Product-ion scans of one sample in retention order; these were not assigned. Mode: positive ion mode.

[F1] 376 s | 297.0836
190.9987 467
207.0340 391
210.9858 403
223.0262 561
225.0429 409
227.0194 397
228.9995 497
248.9902 999
265.0201 596
266.0248 549
266.9974 561
281.0503 497
283.0287 836
284.0271 993

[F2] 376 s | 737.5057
112.9917 68
218.0979 69
337.1035 118
339.1897 104
341.2546 87
359.0349 69
389.9899 76
400.9987 76
422.3368 95
423.3383 80
457.1027 101
595.9380 93
681.7096 77
737.5035 999

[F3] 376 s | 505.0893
149.0433 670
167.0540 765
225.0408 380
384.9476 366
400.9814 819
401.9826 326
402.9734 322
403.9733 344
404.9653 362
418.9913 549
419.9998 410
420.9909 307
459.3196 999
460.3224 479

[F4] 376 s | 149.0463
115.0098 999
116.1480 143
121.0940 692
123.9641 340
132.0804 351
132.9619 472
133.0121 395
133.9586 516

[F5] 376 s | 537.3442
142.1227 728
192.1747 715
206.0587 789
234.0193 851
268.1303 851
292.0111 777
322.9854 703
331.1917 715
332.9673 715
394.0095 715
400.9841 777
418.9807 999
512.8057 777
535.3049 888

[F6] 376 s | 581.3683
149.0496 92
172.1542 65
223.0526 72
225.0354 154
246.0753 69
277.1657 67
287.2634 70
418.9909 81
460.9516 77
461.9480 106
506.0156 71
517.2280 65
548.1523 67
581.3622 999

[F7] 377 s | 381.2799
130.1055 299
148.0598 255
150.9782 260
157.9884 255
172.0622 264
172.1514 999
173.1539 295
195.0660 255
207.0474 246
216.0179 246
225.0553 246
255.0072 361
271.9894 255
317.0132 260

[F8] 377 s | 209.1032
118.9984 432
125.0690 302
135.0285 308
137.0077 297
149.0632 297
150.0504 281
151.0214 999
154.9985 297
155.0173 270
167.0520 270
169.0377 583
190.9939 292
192.9611 292
193.0246 292

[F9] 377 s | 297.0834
153.0859 373
169.0108 373
180.9937 379
190.9978 658
203.9802 373
204.9754 348
226.0596 474
227.0194 550
248.9855 999
249.9858 417
265.0191 468
266.9994 683
268.9843 480
283.0313 879

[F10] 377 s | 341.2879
192.9803 410
209.0127 369
211.0282 416
229.0214 690
236.9534 565
250.9732 553
252.9834 583
254.9653 738
267.0054 380
268.9763 886
269.9731 511
270.9909 999
285.0070 446
296.2918 636

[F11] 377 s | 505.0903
149.0461 999
225.0453 349
319.0273 340
344.9776 629
384.9503 375
400.9827 685
401.0401 366
401.9861 612
402.9666 542
403.9643 504
418.9917 896
419.9917 443
459.3223 857
463.0443 379

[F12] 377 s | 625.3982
164.0920 70
196.0865 70
214.0962 77
215.0879 73
258.0774 91
291.0266 76
328.6995 76
382.3506 74
419.2178 70
421.2325 88
422.3320 72
623.0356 77
623.0710 111
625.3893 999

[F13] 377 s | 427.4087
103.0609 137
149.0450 227
151.0221 233
238.8213 140
255.2296 144
255.2775 308
274.9455 135
284.0002 225
311.2911 231
326.9590 238
387.1351 181
395.0086 133
425.2945 166
427.4029 999

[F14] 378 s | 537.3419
151.0923 121
165.0920 104
177.1304 107
188.0742 106
199.0884 104
203.0634 120
269.2939 113
282.0032 104
326.9750 141
359.0285 104
409.1104 100
428.5198 132
446.9150 132
537.3406 999

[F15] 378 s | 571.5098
103.0585 101
131.0879 119
172.1471 152
340.3088 155
341.3102 94
404.9789 111
502.9205 190
519.9403 107
534.9752 122
535.9813 102
537.9706 101
538.9406 179
547.0959 90
571.5026 999

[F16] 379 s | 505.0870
149.0462 835
165.0895 325
167.0541 532
225.0399 375
265.0253 342
269.1895 342
373.1853 389
384.9500 489
400.9836 999
401.9939 339
402.9654 521
418.9955 596
420.0015 507
459.3247 899

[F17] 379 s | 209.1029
66.9887 347
108.8704 271
133.0082 739
137.0110 289
149.0466 635
150.9139 283
151.0217 999
153.0235 306
155.0191 300
167.0060 289
169.0356 959
171.0183 312
179.0835 352
190.9637 271

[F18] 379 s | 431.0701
149.0436 401
167.0549 320
169.0481 359
256.2841 406
285.0077 363
311.2941 926
326.9640 999
327.9635 563
344.9753 585
345.9760 397
346.9733 521
387.1521 320
423.1718 337
429.2570 359

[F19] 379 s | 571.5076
97.0678 132
103.0571 164
121.0684 143
132.0879 141
149.0280 177
165.0946 136
172.1529 341
186.1230 141
340.3015 277
433.2790 147
518.9288 155
534.9679 211
535.9860 138
571.5013 999

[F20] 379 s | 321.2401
104.9458 362
132.9066 355
149.0400 577
154.0790 476
167.0600 570
193.0509 858
211.0615 623
217.9892 362
227.0216 999
232.0270 382
289.2044 362
291.2573 355
301.1298 362
303.3007 402

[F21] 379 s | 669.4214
224.9698 110
225.0373 106
345.9615 132
391.2003 172
430.3783 114
443.0686 112
460.6556 114
568.0122 110
578.0126 110
660.3699 105
666.0936 180
666.4186 147
667.3427 105
669.4183 999

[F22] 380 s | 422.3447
127.0424 236
130.9788 232
244.0954 224
259.1869 220
291.0222 224
321.1354 283
328.9590 240
331.9579 287
332.9541 268
344.0407 224
345.9855 271
372.3504 228
375.1695 244
422.3423 999

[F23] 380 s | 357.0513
190.9966 534
207.0344 446
209.0118 496
210.9819 490
225.0407 999
226.0392 773
252.9821 521
268.9713 465
280.9822 446
324.9840 528
325.3337 509
325.9853 748
336.3082 484
342.9988 685

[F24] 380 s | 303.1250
114.0212 537
120.0873 518
136.0493 500
149.0427 518
173.9793 592
177.1620 601
212.2315 647
250.9642 999
252.9695 555
267.0051 805
267.9960 666
269.9762 694
277.1059 500
288.1570 537

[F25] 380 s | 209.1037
107.0811 439
109.0094 456
115.0085 603
118.9244 474
118.9973 456
133.0494 439
135.0324 844
135.0700 482
137.0100 999
149.0423 508
151.0233 896
153.0077 732
167.0533 482
169.0305 879

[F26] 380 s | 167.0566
60.9830 275
82.8678 269
91.0215 275
99.9231 243
104.9840 340
114.9977 307
119.8673 282
120.0786 269
120.9802 218
133.0150 480
151.0260 999
151.0531 340
152.9628 275
156.9976 391

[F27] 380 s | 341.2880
138.0535 339
165.0204 333
190.9774 349
207.0337 453
225.0434 415
226.0057 399
252.9796 459
254.9527 388
267.0020 535
268.9789 999
269.9764 371
283.0283 355
283.2596 459
284.0309 519

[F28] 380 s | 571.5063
103.0575 217
115.0981 99
148.1178 105
149.0995 246
321.1688 128
339.3186 99
340.3060 106
396.9869 106
490.4942 109
518.9351 156
519.9387 133
534.9646 115
535.9700 100
571.5037 999

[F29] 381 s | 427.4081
129.9817 135
131.0939 109
149.0455 161
149.0976 144
158.1358 106
255.2809 404
256.2800 144
311.2961 239
326.9771 181
344.9779 183
375.1413 122
380.0755 104
423.1644 136
427.4061 999

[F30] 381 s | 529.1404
109.1008 241
120.0546 246
161.0724 262
172.1522 999
209.0234 237
228.9989 370
246.1701 420
285.0052 300
312.0443 254
387.4689 254
404.9841 391
419.3572 237
491.0229 241
527.3274 433

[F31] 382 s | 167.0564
54.0029 227
87.9053 210
95.0566 168
115.0015 109
133.0142 651
134.0068 155
149.0447 319
151.0212 999
152.0298 147
153.0194 126
155.1223 143
160.1476 63
160.9538 130
165.0639 189

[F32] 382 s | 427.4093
109.0976 134
131.0848 124
149.0432 319
225.0353 187
255.2805 330
279.0956 126
309.2700 146
324.3268 225
326.9619 297
344.9729 422
405.1556 136
423.1711 161
425.2987 161
427.4079 999

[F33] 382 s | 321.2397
135.0446 643
149.0194 524
149.0456 890
151.0238 564
160.9059 594
167.0608 504
190.9966 860
193.0551 999
194.0453 564
209.0484 594
218.0038 534
251.0062 633
260.2477 564
268.9937 514

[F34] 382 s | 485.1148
133.0510 299
145.1179 309
149.0777 294
152.9998 309
212.0615 299
269.9730 304
342.9904 492
355.1157 314
361.0344 299
365.1475 434
383.1540 724
384.1685 449
419.1803 999
420.1855 391

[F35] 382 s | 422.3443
146.9816 539
149.0452 454
221.0529 620
269.9831 425
321.1385 442
345.9728 448
375.1707 477
391.1543 402
393.1300 419
398.1768 419
419.1844 551
420.1836 477
420.3542 413
422.3388 999

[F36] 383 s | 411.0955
114.9452 870
117.0756 591
134.1037 601
223.0228 623
227.0984 601
232.1756 763
233.0399 623
258.9812 999
268.8701 902
278.2229 752
285.0024 945
295.1902 795
337.0984 634
391.1487 741

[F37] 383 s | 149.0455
54.9215 348
104.9418 401
106.0692 333
115.0044 265
116.0024 340
120.9740 272
131.0769 500
133.0128 999
133.0924 280
134.9986 257

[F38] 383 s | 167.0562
53.9095 118
65.9157 93
76.8821 112
81.1143 86
88.9937 99
104.9829 99
109.1175 116
116.9358 99
133.0131 646
134.0142 112
134.9893 121
135.0309 131
151.0246 999
153.0182 88

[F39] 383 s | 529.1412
118.0717 363
130.1656 396
143.0842 383
172.1505 863
173.1524 376
245.0503 422
296.9933 409
330.9532 441
394.4756 370
434.9945 370
477.4853 370
479.9565 571
526.3412 707
529.1341 999

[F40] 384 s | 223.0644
120.0613 105
135.0247 102
162.0557 105
164.9857 151
178.9658 265
180.9828 135
191.0000 475
192.0004 322
192.9907 142
196.9727 228
207.0302 296
209.0117 999
210.0121 146
211.0122 103

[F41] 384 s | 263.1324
142.0682 259
149.1288 280
190.9994 306
193.0132 765
195.1161 319
207.0350 489
209.0115 719
209.0455 327
211.0278 876
223.0579 417
225.0412 378
227.0215 999
228.0260 272
245.1593 289

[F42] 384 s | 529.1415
130.1597 447
171.0909 316
172.1517 999
223.7637 326
239.1473 311
309.1780 296
313.9725 291
330.1976 286
355.0279 361
383.2108 402
462.2706 296
526.3337 331
526.3671 306
529.1389 377

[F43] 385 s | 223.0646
133.1039 178
137.0131 270
151.0249 461
169.0320 248
169.9821 296
170.1143 213
175.9759 210
176.9955 251
178.9641 210
191.0007 999
196.9773 293
197.9790 239
207.0329 684
209.0088 951

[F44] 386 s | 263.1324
114.9553 299
151.0220 632
181.0955 289
190.9994 450
206.9789 397
207.0377 397
207.0657 372
209.0137 578
211.0248 421
214.0789 274
224.0686 299
225.0374 387
227.0196 999
228.0143 431

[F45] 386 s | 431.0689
98.9845 999
136.9203 438
149.0443 251
259.1520 314
288.1966 317
301.0403 368
311.2912 299
326.9682 525
344.9739 940
345.9791 510
387.1706 277
405.1537 430
428.4106 806
429.4146 317

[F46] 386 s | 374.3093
101.9408 166
146.1006 715
147.1046 220
172.1542 175
207.1162 175
216.0995 166
225.0396 231
283.2586 650
284.2663 250
285.0064 245
344.9859 172
356.2992 999
357.3042 259
358.3029 214

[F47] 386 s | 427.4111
98.9845 366
103.0591 144
104.0536 160
131.0939 139
136.9211 256
149.0442 524
172.9423 124
255.2805 329
311.2958 191
323.1230 127
341.1285 127
344.9743 160
405.1647 186
427.4062 999

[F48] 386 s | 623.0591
177.1199 444
195.1092 563
311.1289 481
343.0055 466
351.1068 452
360.0304 526
387.0779 503
450.9008 466
460.9590 496
484.3094 489
534.9601 555
553.2885 555
620.4025 592
621.3926 999

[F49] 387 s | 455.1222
108.9244 328
148.1203 451
161.0598 365
169.9768 338
196.0039 328
227.0463 618
261.0567 333
283.0301 376
284.0317 344
324.0965 999
330.9659 328
341.2803 344
356.3234 338
357.0970 328

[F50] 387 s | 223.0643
46.9035 195
133.0137 271
158.9822 198
163.0592 198
178.9673 327
191.0020 790
193.9733 223
196.9707 282
207.0291 421
209.0110 999
210.0096 327
213.8694 244
214.9745 219
214.9955 313

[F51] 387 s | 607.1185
147.1177 359
172.1527 876
174.1657 353
213.1227 417
288.8968 347
338.0883 347
419.1726 447
433.2583 353
476.0132 359
521.9600 359
605.1624 993
605.4255 746
605.4329 523
607.1157 999

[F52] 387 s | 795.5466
287.0005 51
371.1481 64
382.3487 93
394.2526 58
395.2706 141
396.2868 141
396.3243 58
400.3625 118
422.2340 51
422.3486 95
457.1032 58
489.1112 61
533.4846 50
795.5421 999

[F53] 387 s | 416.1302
152.0225 360
169.0411 436
172.1500 426
241.2705 360
250.9691 374
268.9794 620
270.9858 810
285.0115 999
286.9974 497
324.9832 402
325.0242 369
326.9794 388
344.9752 412
402.9573 383

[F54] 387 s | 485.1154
169.0552 264
205.9901 280
263.0170 268
309.0294 345
324.9760 333
327.0038 300
365.1506 435
381.1386 329
383.1511 349
401.1683 512
419.1769 999
420.1819 321
437.1895 824
485.1089 292

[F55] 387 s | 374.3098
104.0576 166
133.0189 171
146.0983 999
148.0952 195
173.1307 198
229.0152 169
268.9873 187
269.9836 182
272.0157 166
283.2619 757
284.2634 282
285.0116 182
356.2967 891
357.2988 185

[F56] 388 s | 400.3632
103.0569 59
121.0654 39
131.0891 55
146.0995 73
148.1140 89
149.0987 60
172.1514 812
173.1521 122
190.1619 70
283.2628 92
382.3498 999
383.3518 305
384.3517 84
400.3614 142

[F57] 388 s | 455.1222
169.0318 551
172.1486 607
225.0144 471
227.1761 496
235.1571 512
253.9899 488
284.0144 599
285.0124 999
321.0100 480
339.0760 471
354.1795 591
405.1644 503
440.3882 480
455.1228 496

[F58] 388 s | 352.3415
142.0349 228
144.0133 220
163.1458 212
170.9996 220
180.9509 216
190.1594 212
207.0314 392
216.0441 220
223.0665 220
225.0433 999
226.0476 216
249.1195 236
303.9796 256
306.0946 232

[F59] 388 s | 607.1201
172.1523 409
195.0992 228
246.1594 250
386.9667 282
387.0244 246
407.9005 232
425.2822 243
521.9503 286
543.8773 224
559.1309 250
604.1516 243
605.3108 261
605.4206 326
607.1149 999

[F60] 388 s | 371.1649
129.0968 125
146.1011 264
225.0434 123
230.0533 110
248.9868 140
266.9966 121
283.2618 999
284.2666 283
285.0093 257
299.0631 151
310.3078 154
321.8783 110
342.1255 123
356.2973 642

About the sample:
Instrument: maXis
Sample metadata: run type: blank
Study: ICBG Stuffs Upload
MassIVE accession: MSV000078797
